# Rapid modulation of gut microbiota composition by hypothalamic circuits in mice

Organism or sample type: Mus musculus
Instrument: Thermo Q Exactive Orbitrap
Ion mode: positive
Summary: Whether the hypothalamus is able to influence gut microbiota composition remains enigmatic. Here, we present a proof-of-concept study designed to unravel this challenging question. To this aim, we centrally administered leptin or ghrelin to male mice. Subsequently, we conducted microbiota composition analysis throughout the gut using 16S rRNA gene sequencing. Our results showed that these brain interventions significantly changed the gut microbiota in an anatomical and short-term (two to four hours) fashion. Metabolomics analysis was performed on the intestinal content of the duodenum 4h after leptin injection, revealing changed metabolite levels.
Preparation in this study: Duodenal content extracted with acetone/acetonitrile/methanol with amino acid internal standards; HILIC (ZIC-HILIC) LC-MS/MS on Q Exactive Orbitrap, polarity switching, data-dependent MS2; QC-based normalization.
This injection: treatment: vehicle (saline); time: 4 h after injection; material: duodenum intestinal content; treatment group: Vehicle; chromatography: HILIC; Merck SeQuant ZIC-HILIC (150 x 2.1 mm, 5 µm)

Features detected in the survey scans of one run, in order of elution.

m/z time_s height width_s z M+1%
369.2494 1025 5.4e5 16 1 18
84.0808 1025 5.3e5 99 - -
61.0287 1025 2.9e5 462 - -
173.1285 1025 1.2e5 22 - -
310.1759 1025 1.1e5 13 - -
115.0724 1025 7.3e4 48 - -
353.2989 1025 3.5e4 102 - -
104.0706 1028 1.6e6 61 - -
246.1810 1028 1.4e6 16 1 11
249.0956 1028 6.8e4 32 - -
150.0772 1028 5.8e4 93 - -
121.0841 1028 5.5e4 122 - -
112.0393 1028 3.7e4 154 - -
103.1230 1028 3.3e4 22 - -
257.1242 1031 1.1e6 16 - -
122.0844 1031 7.5e5 25 - -
205.1546 1031 3.7e5 16 - -
123.5943 1031 3.6e5 13 - -
241.1293 1031 2.7e5 16 - -
279.1062 1031 2.0e5 16 - -
114.0337 1031 1.9e5 48 - -
329.1929 1031 1.8e5 16 - -
114.0623 1034 5.6e5 99 - -
260.1967 1037 8.0e5 13 - -
187.1441 1037 1.2e5 13 - -
345.2128 1037 7.5e4 22 - -
400.3203 1037 3.8e4 45 - -
475.2873 1041 1.0e5 13 - -
244.1653 1041 7.7e4 16 - -
128.0706 1044 1.2e6 35 1 6
338.1820 1044 3.4e5 13 - -
317.1929 1044 3.3e5 16 - -
76.0758 1044 2.9e5 875 - -
135.0878 1044 8.9e4 45 - -
159.1128 1044 4.6e4 147 - -
213.1233 1044 4.0e4 35 - -
144.1383 1044 3.7e4 51 - -
397.2078 1047 8.8e4 16 - -
118.0905 1047 3.9e4 57 - -
67.0418 1050 3.8e5 116 - -
206.0552 1050 1.8e5 212 - -
428.7843 1050 1.6e5 16 2 45
116.0670 1050 4.1e4 144 - -
310.1757 1053 7.7e4 13 - -
284.1350 1057 3.5e5 13 - -
114.0556 1057 1.1e5 83 - -
306.1169 1057 8.9e4 13 - -
123.0553 1060 1.2e6 135 - -
104.0706 1060 1.1e6 154 - -
104.1070 1060 8.6e5 42 1 5
122.0844 1060 8.5e5 38 - -
288.2278 1060 6.6e5 13 1 14
61.0399 1060 3.8e5 93 - -
243.1085 1060 3.5e5 26 - -
144.6177 1060 2.4e5 13 - -
260.1714 1060 1.2e5 19 - -
347.2035 1060 1.1e5 16 - -
87.0441 1060 4.7e4 99 - -
142.9385 1060 4.6e4 90 - -
154.0611 1060 3.5e4 276 - -
120.0905 1060 3.3e4 93 - -
213.0981 1063 1.5e6 13 1 8
150.0583 1063 1.5e6 67 - -
270.1194 1063 3.7e5 16 - -
235.0799 1063 1.5e5 13 - -
213.6391 1063 1.4e5 16 - -
81.0427 1063 1.2e5 93 - -
292.1012 1063 9.9e4 16 - -
132.0978 1063 6.9e4 22 - -
92.0368 1063 3.6e4 106 - -
374.3259 1063 3.2e4 67 - -
289.1867 1066 2.1e5 13 - -
284.1713 1066 4.2e4 45 - -
145.0971 1066 4.1e4 103 - -
148.0869 1066 3.6e4 105 - -
158.1540 1066 3.4e4 109 - -
128.1070 1069 1.1e5 744 - -
269.1071 1069 9.7e4 850 - -
265.0904 1069 9.1e4 22 - -
138.1025 1069 7.3e4 26 - -
333.1876 1069 6.6e4 29 - -
115.0726 1069 5.4e4 151 - -
85.0761 1069 4.2e4 96 - -
189.1022 1069 4.0e4 193 - -
182.0924 1069 3.7e4 398 - -
113.0903 1069 3.2e4 70 - -
144.9822 1072 1.1e6 160 - -
88.0757 1072 9.6e5 141 - -
331.1973 1072 9.0e4 16 - -
308.0907 1072 4.5e4 154 - -
230.1861 1072 4.0e4 38 - -
195.0876 1072 3.9e4 112 - -
137.1073 1072 3.6e4 199 - -
246.1559 1076 1.4e6 13 - -
79.9898 1076 7.6e5 38 - -
167.1179 1076 2.1e5 19 - -
83.0400 1076 1.5e5 61 - -
513.3091 1076 7.0e4 16 - -
197.1285 1076 3.4e4 19 - -
75.0554 1079 1.0e5 484 - -
